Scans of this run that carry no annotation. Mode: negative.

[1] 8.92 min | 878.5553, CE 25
878.556 | 16
818.571 | 76
746.514 | 13
532.341 | 9
436.285 | 3
375.231 | 4
329.249 | 25
327.233 | 17
307.264 | 41
303.233 | 100
283.241 | 5
281.249 | 12
259.243 | 6
168.042 | 3

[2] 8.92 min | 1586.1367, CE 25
828.576 | 3
802.561 | 3
768.555 | 59
742.540 | 56
506.326 | 3
480.310 | 4
281.248 | 22
279.233 | 100
255.233 | 17

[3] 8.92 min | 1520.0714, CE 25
762.508 | 100
738.507 | 40
452.279 | 18
327.233 | 77
303.233 | 55
301.213 | 5
283.243 | 24
255.233 | 62
229.194 | 3
196.037 | 4
140.011 | 5
84.723 | 3

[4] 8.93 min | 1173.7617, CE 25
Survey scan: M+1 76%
1173.762 | 100
955.593 | 1
895.573 | 1
677.413 | 1
628.218 | 1
605.389 | 1
459.238 | 1
301.232 | 1
277.181 | 1
257.155 | 7
228.963 | 1
197.224 | 1

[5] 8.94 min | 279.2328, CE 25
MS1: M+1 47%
279.233 | 100
94.583 | 2
90.325 | 2

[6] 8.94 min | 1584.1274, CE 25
766.539 | 97
742.541 | 99
742.404 | 8
588.488 | 5
571.541 | 6
480.310 | 14
435.261 | 5
332.734 | 6
303.233 | 83
279.233 | 100
255.233 | 62
213.560 | 5
210.562 | 5
196.704 | 5
127.365 | 6
122.107 | 5

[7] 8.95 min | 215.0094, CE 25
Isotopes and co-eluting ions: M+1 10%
215.128 | 1
215.058 | 1
215.009 | 100
214.961 | 1

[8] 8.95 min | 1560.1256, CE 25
803.569 | 4
802.564 | 4
743.543 | 71
742.540 | 77
480.310 | 6
280.236 | 27
279.233 | 100
256.236 | 6
255.233 | 36

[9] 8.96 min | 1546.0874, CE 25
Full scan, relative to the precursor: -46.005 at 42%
789.528 | 20
788.528 | 18
765.541 | 4
763.511 | 12
762.510 | 16
739.513 | 45
738.508 | 44
592.122 | 3
478.295 | 4
452.280 | 9
328.234 | 15
327.232 | 38
304.235 | 29
303.233 | 100
301.213 | 4
283.245 | 15
282.252 | 5
281.248 | 22
259.242 | 5
256.237 | 14
255.233 | 49
231.352 | 3
170.130 | 3
154.302 | 3
140.010 | 5
83.027 | 3

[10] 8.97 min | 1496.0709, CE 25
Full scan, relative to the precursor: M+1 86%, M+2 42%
738.509 | 72
452.279 | 10
303.233 | 100
259.243 | 6
255.233 | 38

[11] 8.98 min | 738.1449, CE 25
452.279 | 9
303.233 | 100
259.243 | 6
255.233 | 39
140.011 | 3

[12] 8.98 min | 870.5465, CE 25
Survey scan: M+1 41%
870.555 | 20
738.509 | 12
303.233 | 30
301.222 | 13
255.233 | 10
112.985 | 100

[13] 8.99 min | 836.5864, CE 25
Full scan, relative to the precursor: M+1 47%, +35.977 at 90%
776.560 | 100
749.509 | 49
466.330 | 24
465.240 | 4
448.318 | 7
438.269 | 5
437.266 | 9
421.264 | 6
420.260 | 13
419.257 | 24
329.247 | 8
328.237 | 3
327.233 | 92
285.271 | 7
284.269 | 16
283.266 | 28
283.240 | 18
229.195 | 5
152.995 | 26
96.959 | 5
78.958 | 13

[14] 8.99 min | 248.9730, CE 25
249.148 | 1
249.035 | 1
248.973 | 100

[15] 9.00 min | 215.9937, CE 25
215.993 | 100
144.008 | 1

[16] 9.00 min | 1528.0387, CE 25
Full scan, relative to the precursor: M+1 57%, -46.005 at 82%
865.256 | 5
862.265 | 5
788.525 | 51
764.520 | 34
762.508 | 37
738.509 | 39
478.298 | 10
452.279 | 17
400.832 | 4
360.173 | 5
329.250 | 15
327.233 | 80
304.238 | 7
303.271 | 6
303.232 | 100
301.223 | 27
295.811 | 4
286.800 | 4
283.244 | 19
281.248 | 44
259.242 | 6
255.233 | 52
197.733 | 4
192.436 | 5
140.011 | 7
78.958 | 6

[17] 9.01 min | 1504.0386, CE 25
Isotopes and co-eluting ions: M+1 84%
764.524 | 44
738.509 | 37
478.294 | 4
452.278 | 7
329.248 | 18
303.233 | 100
281.249 | 17
259.243 | 6
255.233 | 30
140.011 | 3

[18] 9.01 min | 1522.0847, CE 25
765.527 | 46
764.524 | 43
739.512 | 18
738.508 | 18
478.296 | 5
452.278 | 6
330.252 | 9
329.248 | 22
304.236 | 31
303.233 | 100
282.252 | 7
281.248 | 26
259.243 | 6
256.236 | 6
255.233 | 25
140.011 | 4

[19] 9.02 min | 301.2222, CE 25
267.676 | 100
157.605 | 85
148.468 | 98
112.460 | 79
77.834 | 92

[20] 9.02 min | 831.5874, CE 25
771.563 | 100
770.562 | 9
769.558 | 7
763.513 | 6
631.823 | 3
508.331 | 5
327.232 | 4
301.212 | 8
284.258 | 8
283.255 | 17
282.251 | 38
281.242 | 56
280.236 | 76
279.233 | 59
256.236 | 5

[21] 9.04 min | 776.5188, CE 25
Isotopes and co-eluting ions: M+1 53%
716.522 | 17
466.293 | 20
327.233 | 100
303.234 | 3
301.219 | 3
285.270 | 4
284.268 | 13
283.272 | 4
283.239 | 36
282.249 | 7
281.242 | 20
280.236 | 26
279.233 | 18
269.248 | 70
255.233 | 15
253.217 | 24
229.196 | 6
196.037 | 4
152.995 | 5
140.011 | 6

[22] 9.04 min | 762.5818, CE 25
702.564 | 20
452.279 | 19
327.233 | 100
283.243 | 42
255.233 | 81
229.196 | 6
196.037 | 5
140.011 | 7

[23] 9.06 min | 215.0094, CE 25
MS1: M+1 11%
215.128 | 1
215.059 | 1
215.049 | 1
215.009 | 100

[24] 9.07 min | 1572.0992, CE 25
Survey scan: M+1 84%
764.524 | 68
478.294 | 10
329.249 | 4
303.233 | 100
281.249 | 39
259.243 | 7
196.037 | 3
140.011 | 4

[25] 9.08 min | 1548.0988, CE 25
764.524 | 68
478.294 | 9
329.248 | 5
304.236 | 4
303.233 | 100
281.249 | 41
259.243 | 6
255.233 | 5
140.011 | 3

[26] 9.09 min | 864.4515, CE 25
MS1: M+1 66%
864.442 | 89
846.443 | 24
825.254 | 5
804.562 | 100
804.400 | 43
762.508 | 6
564.187 | 8
544.213 | 20
502.177 | 6
494.327 | 19
483.118 | 5
461.139 | 6
328.235 | 13
327.233 | 90
303.233 | 18
283.243 | 34
281.248 | 17
269.249 | 50
229.196 | 6
196.894 | 14
193.912 | 4
179.891 | 6
168.839 | 4
152.996 | 7
141.959 | 12
108.858 | 4
104.934 | 5
78.958 | 10

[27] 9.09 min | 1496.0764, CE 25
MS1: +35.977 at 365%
1447.064 | 5
739.514 | 53
738.506 | 46
722.275 | 5
715.518 | 4
714.516 | 6
452.280 | 13
341.855 | 4
304.236 | 38
303.233 | 100
302.807 | 5
301.232 | 9
279.232 | 14
259.243 | 6
256.237 | 8
255.232 | 49
110.938 | 5
78.958 | 4

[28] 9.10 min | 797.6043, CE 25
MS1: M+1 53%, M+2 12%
737.584 | 64
466.294 | 6
288.292 | 100
241.217 | 32

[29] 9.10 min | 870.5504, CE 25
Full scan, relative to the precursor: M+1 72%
870.555 | 28
738.508 | 16
303.232 | 41
301.223 | 15
255.234 | 20
249.040 | 4
191.181 | 5
112.985 | 100
110.938 | 5
98.965 | 4
87.008 | 8

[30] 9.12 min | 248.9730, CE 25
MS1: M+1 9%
249.036 | 1
248.973 | 100

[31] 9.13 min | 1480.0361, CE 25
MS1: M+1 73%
764.524 | 68
714.509 | 56
478.293 | 8
452.279 | 7
329.247 | 6
303.233 | 92
301.218 | 3
281.248 | 32
279.233 | 100
259.243 | 5
255.233 | 35
196.037 | 4
140.011 | 4

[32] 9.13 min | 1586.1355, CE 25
1131.216 | 4
901.228 | 4
768.555 | 92
742.542 | 100
533.336 | 4
492.307 | 4
480.310 | 8
305.249 | 82
301.233 | 26
288.167 | 5
279.233 | 99
255.233 | 58
166.862 | 4
126.296 | 4
112.636 | 4
110.172 | 4
92.868 | 4
85.775 | 4
85.395 | 4
78.497 | 4

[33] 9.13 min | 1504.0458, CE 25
788.525 | 51
765.517 | 5
764.528 | 34
746.513 | 36
738.506 | 37
714.512 | 22
480.305 | 7
478.287 | 4
452.279 | 13
436.282 | 8
329.250 | 6
327.232 | 45
325.217 | 6
303.233 | 100
301.205 | 9
283.265 | 16
283.237 | 9
281.280 | 4
281.249 | 19
281.222 | 8
280.235 | 8
279.233 | 56
259.242 | 8
255.232 | 38
172.408 | 5
168.037 | 4
140.011 | 10
105.145 | 5

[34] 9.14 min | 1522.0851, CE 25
764.525 | 23
738.510 | 35
715.509 | 5
714.508 | 58
452.280 | 10
303.233 | 73
301.211 | 5
281.249 | 9
280.237 | 4
279.233 | 100
259.243 | 4
255.233 | 51
196.037 | 3
140.011 | 4

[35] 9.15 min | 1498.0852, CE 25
714.508 | 66
452.278 | 6
279.233 | 100
255.233 | 33

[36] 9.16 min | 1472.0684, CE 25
715.511 | 44
714.508 | 52
452.275 | 6
301.227 | 3
280.236 | 30
279.233 | 100
256.237 | 7
255.233 | 30

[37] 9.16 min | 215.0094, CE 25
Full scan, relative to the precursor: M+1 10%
215.128 | 1
215.009 | 100
214.960 | 1

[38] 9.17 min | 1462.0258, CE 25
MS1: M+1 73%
746.514 | 85
715.510 | 4
714.508 | 63
452.281 | 4
436.284 | 22
418.272 | 6
327.233 | 71
301.208 | 4
283.243 | 26
280.237 | 5
279.233 | 100
255.233 | 31
229.197 | 3
196.038 | 3
140.011 | 5

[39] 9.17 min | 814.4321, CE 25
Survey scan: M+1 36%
814.427 | 100
796.420 | 12
771.390 | 4
754.534 | 4
754.388 | 52
746.516 | 35
712.495 | 7
540.179 | 4
516.181 | 3
436.285 | 11
435.123 | 3
418.273 | 3
411.260 | 3
391.225 | 6
327.233 | 47
327.191 | 4
307.262 | 8
301.215 | 8
283.242 | 17
279.233 | 30
255.233 | 19
229.196 | 4
196.894 | 11
196.036 | 3
179.891 | 3
152.994 | 6
141.959 | 11
78.958 | 7

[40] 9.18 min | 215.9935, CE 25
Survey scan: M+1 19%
215.993 | 100
172.005 | 1
144.009 | 2

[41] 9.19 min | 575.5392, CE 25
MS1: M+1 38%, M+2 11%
529.533 | 100
499.519 | 3
301.214 | 5
270.282 | 4
266.249 | 12
244.264 | 5

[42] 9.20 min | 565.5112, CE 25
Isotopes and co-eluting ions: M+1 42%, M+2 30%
301.213 | 100
215.419 | 41
163.324 | 33
144.911 | 40
98.749 | 37

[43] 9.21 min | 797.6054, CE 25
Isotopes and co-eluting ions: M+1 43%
737.583 | 62
466.296 | 5
303.233 | 11
301.234 | 7
288.292 | 100
283.263 | 5
241.217 | 29

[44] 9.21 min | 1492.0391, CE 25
777.528 | 63
776.528 | 56
715.510 | 38
714.507 | 39
479.907 | 5
466.295 | 12
459.010 | 5
328.235 | 26
327.233 | 70
301.234 | 14
284.246 | 6
283.243 | 30
280.236 | 30
279.233 | 100
270.252 | 11
269.248 | 43
255.233 | 35
196.037 | 6
140.011 | 7

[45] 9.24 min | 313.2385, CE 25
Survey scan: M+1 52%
313.238 | 78
301.228 | 20
295.944 | 7
269.210 | 12
255.233 | 46
197.232 | 5
83.065 | 5
75.008 | 100

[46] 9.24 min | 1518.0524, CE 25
1481.382 | 6
777.525 | 47
776.526 | 45
766.006 | 6
741.525 | 40
740.527 | 28
466.295 | 13
441.675 | 6
328.236 | 17
327.233 | 62
301.214 | 10
284.246 | 9
283.244 | 21
282.253 | 6
281.250 | 37
280.236 | 32
279.233 | 100
270.252 | 15
269.249 | 46
226.974 | 8
226.950 | 11
203.610 | 5
196.037 | 6
144.905 | 6
142.369 | 5
140.011 | 7
110.947 | 5
87.657 | 6

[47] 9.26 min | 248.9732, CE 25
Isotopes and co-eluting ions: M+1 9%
249.035 | 1
248.973 | 100

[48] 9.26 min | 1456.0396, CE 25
741.528 | 22
740.524 | 23
715.510 | 20
714.507 | 18
478.293 | 3
282.251 | 6
281.248 | 19
280.236 | 30
279.233 | 100
256.236 | 3
255.233 | 15

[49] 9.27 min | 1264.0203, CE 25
741.527 | 44
740.527 | 42
450.257 | 11
345.046 | 10
281.248 | 28
280.236 | 28
279.232 | 100
135.099 | 10

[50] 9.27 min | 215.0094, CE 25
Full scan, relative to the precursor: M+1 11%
215.128 | 1
215.058 | 1
215.048 | 1
215.009 | 100
214.961 | 1

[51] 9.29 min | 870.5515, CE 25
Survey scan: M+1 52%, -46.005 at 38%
738.514 | 14
562.246 | 12
560.231 | 7
524.250 | 5
409.192 | 6
303.232 | 26
301.223 | 25
279.234 | 14
255.233 | 10
231.093 | 5
125.854 | 4
112.985 | 100

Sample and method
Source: Mus musculus
Acquired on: Thermo Q Exactive Plus Orbitrap
Treatment: 24 h fasting, no NAC
Genotype: wild type
Method: negative mode, reversed phase C18
Material: liver
Sample: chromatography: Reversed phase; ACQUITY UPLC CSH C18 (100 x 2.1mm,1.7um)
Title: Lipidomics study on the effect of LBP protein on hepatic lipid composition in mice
